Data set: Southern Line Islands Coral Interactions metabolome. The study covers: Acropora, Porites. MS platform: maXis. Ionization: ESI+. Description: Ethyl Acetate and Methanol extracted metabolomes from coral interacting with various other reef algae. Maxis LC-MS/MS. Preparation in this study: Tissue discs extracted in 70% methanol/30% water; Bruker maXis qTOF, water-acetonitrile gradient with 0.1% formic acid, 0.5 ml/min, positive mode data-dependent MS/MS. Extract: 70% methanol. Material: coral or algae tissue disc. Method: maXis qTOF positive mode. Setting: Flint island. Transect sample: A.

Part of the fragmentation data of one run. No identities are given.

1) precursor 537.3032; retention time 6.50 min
Dominant (over 50%): 104.105 289.151 537.299 | Major (15 to 50%): 113.064 160.118 177.029 184.077 191.025 203.105 203.128 233.084 233.105 239.957 241.749 246.101 271.128 271.171 277.136 279.131 286.212 286.314 289.191 290.161 291.235 307.157 345.181 354.210 354.964 372.197 403.248 407.986 412.299 424.079 448.987 454.797 535.285

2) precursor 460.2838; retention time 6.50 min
Dominant (over 50%): 286.204 342.260 417.237 418.236 | Major (15 to 50%): 104.104 142.069 163.109 186.999 212.125 215.095 217.117 219.201 230.136 274.089 281.050 282.115 287.109 305.099 308.030 309.176 332.018 335.137 337.271 337.301 349.188 360.249 362.978 375.893 378.200 398.323 399.222 403.312 405.225 413.249 418.287 433.215

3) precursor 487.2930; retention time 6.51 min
Dominant (over 50%): 487.286 | Minor (4 to 15%): 104.106 132.103 137.124 156.034 160.075 171.866 216.976 223.085 226.103 237.052 237.144 240.041 247.104 263.152 273.184 285.250 287.200 287.254 291.078 293.103 314.844 314.872 317.144 327.006 327.035 371.226 383.160 397.473 408.280 411.245 431.248 437.230 439.201 441.218 484.312

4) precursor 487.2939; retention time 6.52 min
Dominant (over 50%): 487.287 | Minor (4 to 15%): 65.928 97.066 104.107 123.043 123.116 125.018 127.116 132.105 165.075 185.110 194.996 200.152 204.034 211.085 237.142 239.169 241.081 245.128 246.208 249.096 260.138 271.122 307.046 317.132 321.195 321.991 338.198 344.006 353.164 369.231 373.204 407.115 417.119 422.801 431.247

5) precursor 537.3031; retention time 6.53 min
Dominant (over 50%): 289.151 537.301 | Major (15 to 50%): 104.111 119.088 132.067 165.087 177.024 183.109 185.045 209.071 222.879 233.088 261.150 271.131 353.162 386.123 482.099 535.280 | Minor (4 to 15%): 156.031 158.997 161.092 164.916 259.131 285.210 290.154 293.168 301.173 307.167 312.106 335.141 345.026 351.176 361.099 375.315 397.295 446.154

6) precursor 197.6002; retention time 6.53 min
Dominant (over 50%): 129.060 156.078 165.083 | Major (15 to 50%): 104.059 105.069 106.995 107.084 114.969 121.101 127.054 130.119 133.972 134.986 138.069 139.054 147.030 147.081 148.058 156.966 158.968 159.074 164.007 164.985 168.080 169.101 173.069 173.994 177.083 185.129 188.112 192.008 194.985

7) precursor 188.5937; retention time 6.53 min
Dominant (over 50%): 138.066 156.079 157.066 165.085 | Major (15 to 50%): 100.954 116.062 117.065 125.042 125.098 128.065 129.063 131.085 138.957 144.031 146.106 147.057 147.073 153.079 158.069 158.114 159.072 160.118 166.086 168.080 170.071 172.091 178.053 185.088 186.127

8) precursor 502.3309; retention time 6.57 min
Dominant (over 50%): 443.248 | Major (15 to 50%): 104.106 444.257 | Minor (4 to 15%): 110.993 113.058 123.042 128.063 146.980 158.172 182.148 184.071 233.073 236.147 239.138 253.113 253.158 266.286 271.116 272.139 275.046 279.031 293.136 301.129 315.186 322.233 339.692 361.216 372.443 379.176 386.247 399.220 413.294 419.256 445.246 499.293 499.400

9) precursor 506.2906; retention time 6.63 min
Dominant (over 50%): 419.253 | Major (15 to 50%): 98.985 104.122 120.965 184.073 190.003 193.082 207.997 212.995 339.277 348.008 399.802 401.245 453.193 503.325 | Minor (4 to 15%): 165.996 194.998 222.981 249.177 257.295 258.081 259.168 265.141 271.131 277.136 290.223 342.056 351.159 413.910 415.689 420.257 460.280 465.243 479.270 494.249 495.294

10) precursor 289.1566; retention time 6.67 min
Dominant (over 50%): 136.929 154.940 156.923 162.943 166.061 200.938 205.909 274.169 | Major (15 to 50%): 82.946 104.108 105.032 105.069 113.060 118.999 129.011 140.110 141.091 146.098 156.034 157.013 157.097 165.062 167.027 172.954 180.952 183.109 186.935 188.924 188.943 213.123 213.938 229.097 233.085 246.961 248.937 249.187

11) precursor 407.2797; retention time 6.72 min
Dominant (over 50%): 150.092 317.229 405.229 | Major (15 to 50%): 119.096 130.066 133.101 138.123 147.037 154.941 154.971 161.132 187.107 192.107 199.162 204.973 210.966 220.050 227.041 229.076 234.119 235.101 237.123 243.091 268.115 291.146 293.133 307.150 332.206 333.190 347.232 361.129 362.261 390.275 391.172 405.256 405.295

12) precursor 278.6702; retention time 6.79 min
Dominant (over 50%): 104.105 112.991 136.931 162.944 184.072 | Major (15 to 50%): 117.067 130.999 139.073 149.025 154.943 156.821 158.037 163.137 167.050 179.083 180.958 182.124 184.980 187.130 192.955 197.827 210.969 228.983 234.135 236.978 241.005 243.004 244.023 254.993 258.042 261.154 273.010
